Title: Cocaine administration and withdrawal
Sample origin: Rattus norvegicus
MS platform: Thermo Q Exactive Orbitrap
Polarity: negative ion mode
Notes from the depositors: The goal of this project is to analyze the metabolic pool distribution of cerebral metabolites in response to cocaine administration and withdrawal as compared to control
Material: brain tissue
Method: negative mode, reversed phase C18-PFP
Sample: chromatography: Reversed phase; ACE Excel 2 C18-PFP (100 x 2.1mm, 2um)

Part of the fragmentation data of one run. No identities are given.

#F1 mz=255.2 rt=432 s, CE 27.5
strong [25-100%]: [236.8,246.0,255.0]
weak [0-25%]: [137.0,193.2,194.2,209.1,210.8,235.9,238.0,242.0,246.9]

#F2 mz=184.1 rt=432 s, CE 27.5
strong [25-100%]: [89.1,139.0,165.1,166.0]
weak [0-25%]: [69.0,86.9,88.0,96.4,97.1,100.0,113.0,121.3,122.2,123.1,125.0,140.0,140.9,152.8,156.1,157.1,167.3,181.3]

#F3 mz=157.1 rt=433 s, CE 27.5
strong [25-100%]: [157.0]
weak [0-25%]: [71.0,99.0,100.9,111.1,112.9,114.0,127.1,128.1,137.9,138.9,140.0]

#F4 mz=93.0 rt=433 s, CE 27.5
strong [25-100%]: [93.0]

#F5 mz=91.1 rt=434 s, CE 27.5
strong [25-100%]: [90.9]
weak [0-25%]: [58.9,71.0,89.0]

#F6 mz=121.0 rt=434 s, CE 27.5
strong [25-100%]: [121.0]
weak [0-25%]: [77.0,100.9]

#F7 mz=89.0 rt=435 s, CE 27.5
strong [25-100%]: [89.0]
weak [0-25%]: [71.0]

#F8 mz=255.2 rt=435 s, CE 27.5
strong [25-100%]: [236.9]
weak [0-25%]: [114.0,125.1,169.3,192.2,192.9,211.0,232.7,236.3,237.9,239.0,245.9,246.9,255.3]

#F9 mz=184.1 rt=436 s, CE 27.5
strong [25-100%]: [89.0,139.2,141.2,165.1]
weak [0-25%]: [56.8,68.8,95.3,97.2,101.2,110.8,122.8,125.0,133.2,137.7,138.6,140.2,147.0,150.9,164.0,166.0,167.1,173.9]

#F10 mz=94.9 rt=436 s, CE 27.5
strong [25-100%]: [95.0]
weak [0-25%]: [94.0]

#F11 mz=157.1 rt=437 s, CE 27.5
strong [25-100%]: [157.0]
weak [0-25%]: [57.0,74.0,85.0,94.9,111.0,111.9,113.0,127.3,138.2,138.9,149.0]

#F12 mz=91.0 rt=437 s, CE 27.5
strong [25-100%]: [90.8]
weak [0-25%]: [59.0,61.0,71.0,88.9]

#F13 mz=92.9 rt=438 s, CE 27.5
strong [25-100%]: [92.9]
weak [0-25%]: [91.9]

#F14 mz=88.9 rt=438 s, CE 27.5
strong [25-100%]: [88.9]
weak [0-25%]: [58.9]

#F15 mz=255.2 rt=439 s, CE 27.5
strong [25-100%]: [236.8,245.9]
weak [0-25%]: [126.0,173.1,182.9,193.3,195.2,196.1,209.8,211.1,223.2,233.9,238.0,240.9,244.9,246.9,255.1]

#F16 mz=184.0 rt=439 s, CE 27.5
strong [25-100%]: [68.9,89.0,139.1,165.0]
weak [0-25%]: [77.0,85.9,91.7,95.9,98.1,109.2,111.9,114.0,121.1,138.2,139.9,140.9,146.9,151.1,153.3,155.1,166.0,167.1]

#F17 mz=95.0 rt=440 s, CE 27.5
strong [25-100%]: [94.9]
weak [0-25%]: [94.1]

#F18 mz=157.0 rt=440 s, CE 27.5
strong [25-100%]: [157.1]
weak [0-25%]: [109.0,111.1,113.0,123.0,127.0,138.2,139.1]

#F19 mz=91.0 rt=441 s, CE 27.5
strong [25-100%]: [90.9]
weak [0-25%]: [59.0,71.0,88.9]

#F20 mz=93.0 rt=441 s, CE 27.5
strong [25-100%]: [92.8]
weak [0-25%]: [61.0,72.9]

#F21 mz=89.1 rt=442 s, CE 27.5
strong [25-100%]: [88.9]
weak [0-25%]: [87.9]

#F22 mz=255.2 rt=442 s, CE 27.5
strong [25-100%]: [236.8]
weak [0-25%]: [108.9,153.2,168.7,178.2,209.3,209.9,233.0,233.9,236.0,237.9,245.4,246.1,247.0,255.1]

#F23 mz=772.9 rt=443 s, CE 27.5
strong [25-100%]: [710.0,730.2,745.7,746.4,749.8,755.1]
weak [0-25%]: [701.5,732.7,753.7,763.8]

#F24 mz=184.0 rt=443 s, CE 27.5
strong [25-100%]: [89.0,139.1,139.9,165.0]
weak [0-25%]: [56.9,68.8,97.1,100.9,104.8,111.2,121.2,123.7,126.9,134.2,137.3,152.9,153.7,154.9,156.3,157.0,166.0,184.1]

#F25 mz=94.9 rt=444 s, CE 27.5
strong [25-100%]: [95.0]
weak [0-25%]: [94.1]

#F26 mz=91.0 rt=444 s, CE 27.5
strong [25-100%]: [91.0]
weak [0-25%]: [59.0,70.9,88.9]

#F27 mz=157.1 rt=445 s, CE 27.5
strong [25-100%]: [157.0]
weak [0-25%]: [79.2,82.0,94.9,101.1,112.0,113.1,127.1,129.0,137.9,139.0,140.0,147.8]

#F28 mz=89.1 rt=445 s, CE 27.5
strong [25-100%]: [88.8]
weak [0-25%]: [71.0]

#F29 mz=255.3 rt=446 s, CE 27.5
strong [25-100%]: [236.9]
weak [0-25%]: [86.9,154.1,181.0,192.2,193.0,196.1,198.9,210.3,211.1,225.2,233.2,238.0,246.0,255.1]

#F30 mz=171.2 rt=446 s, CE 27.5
strong [25-100%]: [171.2]
weak [0-25%]: [87.0,108.1,109.0,112.9,123.0,125.3,126.1,127.0,128.1,130.0,139.0,140.1,143.0,143.9,150.1,152.3,153.2,154.1,154.9]

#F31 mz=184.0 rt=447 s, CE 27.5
strong [25-100%]: [139.1,140.0,165.0]
weak [0-25%]: [57.0,61.0,69.0,73.0,89.1,96.6,101.0,109.0,113.0,114.0,124.8,127.0,136.9,154.0,155.2,155.8,165.9,167.2,168.0]

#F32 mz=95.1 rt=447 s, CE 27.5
strong [25-100%]: [94.8]

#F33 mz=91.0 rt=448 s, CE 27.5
strong [25-100%]: [90.9]
weak [0-25%]: [59.0,70.9,89.0]

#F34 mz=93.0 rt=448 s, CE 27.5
strong [25-100%]: [93.0]

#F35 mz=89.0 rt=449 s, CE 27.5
strong [25-100%]: [89.0]
weak [0-25%]: [88.1]

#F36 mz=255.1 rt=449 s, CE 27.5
strong [25-100%]: [236.9]
weak [0-25%]: [193.4,210.8,211.7,222.2,233.8,235.9,237.8,245.1,246.0,246.9,254.9]

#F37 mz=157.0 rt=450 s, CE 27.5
strong [25-100%]: [157.0]
weak [0-25%]: [94.9,99.1,111.0,111.8,113.1,125.9,128.1,137.9,139.0]

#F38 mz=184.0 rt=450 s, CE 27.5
strong [25-100%]: [88.9,139.0,165.1]
weak [0-25%]: [68.7,97.0,101.0,108.9,113.0,122.9,125.0,137.0,140.0,142.0,150.8,153.1,155.1,164.1,166.7,183.9]
